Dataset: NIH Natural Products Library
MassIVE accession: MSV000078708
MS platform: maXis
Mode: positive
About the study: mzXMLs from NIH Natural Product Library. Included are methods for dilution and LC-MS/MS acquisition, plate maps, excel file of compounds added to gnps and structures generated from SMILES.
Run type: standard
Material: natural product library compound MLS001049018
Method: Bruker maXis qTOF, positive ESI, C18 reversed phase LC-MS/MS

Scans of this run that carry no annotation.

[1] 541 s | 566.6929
strong (>30%): 158.9651 226.9495 563.3790 564.3749
medium (5-30%): 133.1737 143.0805 156.9895 161.0098 162.9399 164.9403 294.9292 346.7903 370.1999 479.2463 525.4203 533.3286 544.2866 550.3209 555.8112 563.4872 564.4830 565.1073

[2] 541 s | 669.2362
strong (>30%): 158.9627 177.0031 226.9475 235.1624 247.2411 273.1834 283.2589 311.2913 357.1478 532.3683 537.3891 646.7135 667.4412 667.6506
medium (5-30%): 183.0056 199.1007 243.9381 265.9554 418.9988 466.1914 578.7148 644.0287

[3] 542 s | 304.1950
strong (>30%): 212.2370
medium (5-30%): 120.9988 213.2426 213.8178 247.1415 268.1155 268.3372 273.1479 275.8088 286.1100 292.7634 300.1618 302.2169
weak (<5%): 165.9519

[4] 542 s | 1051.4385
strong (>30%): 537.3922 538.3982
medium (5-30%): 539.3939
weak (<5%): 226.9530 422.4247 532.6956 540.4016

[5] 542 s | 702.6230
strong (>30%): 158.9635 226.9484
medium (5-30%): 122.0960 171.8673 185.1175 198.1194 203.1060 208.1460 254.9238 294.9332 308.8686 322.1653 325.1501 359.2316 362.9143 375.1790 401.2262 434.3375 459.3152 462.3008 583.3745 669.9543

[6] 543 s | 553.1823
strong (>30%): 313.1779 550.6329 551.3693 551.6328
medium (5-30%): 110.9783 137.9590 200.1162 213.0183 216.9226 226.9556 252.1982 300.3549 305.1094 311.2951 312.2973 329.2542 371.3274 499.2990 515.3244 547.8737 551.0320 551.4358

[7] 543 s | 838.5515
strong (>30%): 226.9502 430.9052
medium (5-30%): 133.9837 158.9632 191.9464 202.9926 206.8416 208.9566 227.9530 228.9599 256.9583 265.9625 294.9417 359.1863 362.9223 363.9192 368.8654 400.2342 427.3148 537.4128 589.4181 592.8005

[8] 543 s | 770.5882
strong (>30%): 158.9648 226.9497
medium (5-30%): 100.9325 119.0888 128.9521 159.9663 196.1605 197.9850 215.9856 236.1498 266.0080 294.9390 362.9247 364.9312 423.9601 430.9198 431.9309 435.2712 507.1299 566.1325 570.4485 768.6531

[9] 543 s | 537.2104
strong (>30%): 117.1502 121.8758 136.0739 158.9689 183.9760 234.9120 241.8163 252.9028 270.2797 289.9395 294.1808 353.8528 370.2033 371.1690 372.2203 385.1792 457.4871 479.5771 481.2216 493.9485 502.1299 511.0126

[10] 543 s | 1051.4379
strong (>30%): 537.3921 538.3951
medium (5-30%): 539.3959
weak (<5%): 540.3972

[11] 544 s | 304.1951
strong (>30%): 212.2384 213.2413
medium (5-30%): 121.9351 147.9539 171.1057 272.1086 276.1650 287.1470 301.3275
weak (<5%): 176.9526

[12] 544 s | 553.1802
strong (>30%): 216.9221 235.1591 269.7270 270.2895 283.2615 297.3469 298.3442 313.1795 315.9625 353.1306 369.2099 399.2779 463.2520 467.3132 496.2779 516.2783 550.6195 550.7033 551.3188 551.3552 551.6255
medium (5-30%): 226.9489

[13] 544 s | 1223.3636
strong (>30%): 577.3317 579.3312
medium (5-30%): 226.9503 240.9604 242.9557 409.1430 411.1497 578.3367 580.3338 709.3784 710.3804 711.3680
weak (<5%): 149.0405 309.8513 356.0651 410.1473 412.1477 535.9742 537.3947 581.3375 712.3724 713.3691

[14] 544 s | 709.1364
strong (>30%): 130.9937 162.9372 200.2451 226.9536 252.0963 312.2874 324.1486 372.1436 405.2295 411.2251 464.2849 537.3821 538.4375 545.9683 595.3502 606.4003 693.3582 695.3458 705.5063 705.7941 707.4716 707.5294

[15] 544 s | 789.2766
strong (>30%): 158.9642 226.9531 279.0855 297.0991 505.2642 617.4022 709.3842 729.5339 786.0276 786.5428 787.0470
medium (5-30%): 163.0846 188.0803 205.0872 207.1015 227.9536 677.4166 708.5410 731.5581 744.1925 786.0687 787.5438

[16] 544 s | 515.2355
strong (>30%): 133.0289 143.0164 158.9595 409.7976 438.6523 513.4141
medium (5-30%): 107.9671 115.0209 144.0225 174.9331 247.9423 283.1577 349.1661 377.3680 463.5476 496.7924
weak (<5%): 400.0498

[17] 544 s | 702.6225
strong (>30%): 158.9645 226.9502
medium (5-30%): 148.0120 177.9814 203.9203 276.1650 294.9330 295.9449 319.1343 322.1692 362.9234 376.1692 401.2848 405.2415 415.9526 434.8921 459.2938 462.2672 463.2820 585.4174 669.4648 669.9933

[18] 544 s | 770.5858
strong (>30%): 226.9499
medium (5-30%): 107.9711 123.1049 132.8224 136.8737 158.9635 164.9913 198.0067 227.9643 228.9591 254.0911 294.9357 340.9036 362.9162 363.9422 483.3764 488.3249 507.1597 538.3746 656.4009 662.4982 767.5196

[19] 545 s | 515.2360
strong (>30%): 115.0228 143.0157 145.0127 158.9628 513.4038
medium (5-30%): 104.9992 106.9579 116.0283 128.9466 131.9772 144.0185 242.9284 243.9438 269.2562 283.2746 315.0964 333.0665 351.1768 447.3774 451.3559 513.2955 513.4354

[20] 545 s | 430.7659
strong (>30%): 99.1227 158.9605 283.2612 310.2784 311.2900 429.1828
medium (5-30%): 158.9804 199.1648 202.7904 312.2870 428.3668

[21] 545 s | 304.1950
strong (>30%): 120.0871 212.2355 212.8141 213.2398 213.2614 261.1343 288.1390
medium (5-30%): 150.9048

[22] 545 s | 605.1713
strong (>30%): 537.3879 538.3943
medium (5-30%): 158.9679 174.7934 405.3772 539.3864 540.4037 602.3922
weak (<5%): 200.9524 217.9048 226.9565 247.0653 252.8772 265.9644 282.2772 310.2925 423.1841 461.2189 486.0926 531.7199 537.4839 603.4565

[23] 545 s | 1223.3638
strong (>30%): 577.3309 578.3334 579.3279
medium (5-30%): 240.9606 242.9580 409.1437 410.1510 411.1433 580.3297 581.3260 709.3717 710.3772 711.3795 712.3793
weak (<5%): 132.0092 194.8795 241.9587 355.0630 356.0786 357.3502 400.1886 577.2144

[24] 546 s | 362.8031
strong (>30%): 119.0773 137.9795 158.9609 221.1159 226.9476
medium (5-30%): 361.2548
weak (<5%): 250.8840 289.2313 352.6815

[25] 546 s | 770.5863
strong (>30%): 226.9503
medium (5-30%): 156.9892 158.9672 159.9682 194.9934 227.9573 252.8803 265.9549 265.9841 279.0829 294.9377 298.9239 336.8401 362.9260 371.1455 417.0000 430.9261 537.3988 538.3761 565.0588 565.1439 768.6312

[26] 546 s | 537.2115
strong (>30%): 143.0123 270.9066 340.9864 369.2084 370.2130 371.2035 372.8371 516.5373
medium (5-30%): 112.0526 155.8626 182.8907 189.1529 210.0576 247.7432 406.9002 420.9259 458.2435 509.5095 518.8921 523.1534 535.3716 535.6594

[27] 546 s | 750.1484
strong (>30%): 709.3804 710.3837 711.3810
medium (5-30%): 521.2226 631.4261 693.3565 694.3524 695.3472 712.3844
weak (<5%): 331.1398 333.0627 387.2042 388.2110 441.2943 473.1690 487.1824 571.2281 632.4299 653.3245 654.3314 696.3516 713.3934

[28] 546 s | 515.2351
strong (>30%): 143.0159 513.3953
medium (5-30%): 105.0010 107.9661 115.0275 129.9646 134.0301 136.8512 136.9560 144.0125 145.0080 146.0148 160.9677 161.0257 163.1440 172.1248 226.9652 233.1596 254.2195 311.7196 329.2225 498.1180

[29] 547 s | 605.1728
strong (>30%): 537.3930 538.3937
medium (5-30%): 158.9640 539.3911 540.3942
weak (<5%): 129.9964 226.9460 283.2531 314.3536 341.8249 356.1986 369.2247 371.2900 386.1624 518.6292 535.6778 537.0664 540.6504 545.0557 559.3433 570.4119 602.4893

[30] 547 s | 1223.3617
strong (>30%): 577.3351 578.3367 579.3340
medium (5-30%): 240.9582 242.9535 409.1454 411.1500 537.3957 580.3249 709.3828 710.3821 711.3835 712.3789
weak (<5%): 158.9647 226.9512 410.1487 412.1398 538.4062 576.8279 577.1292 581.3313 713.3682
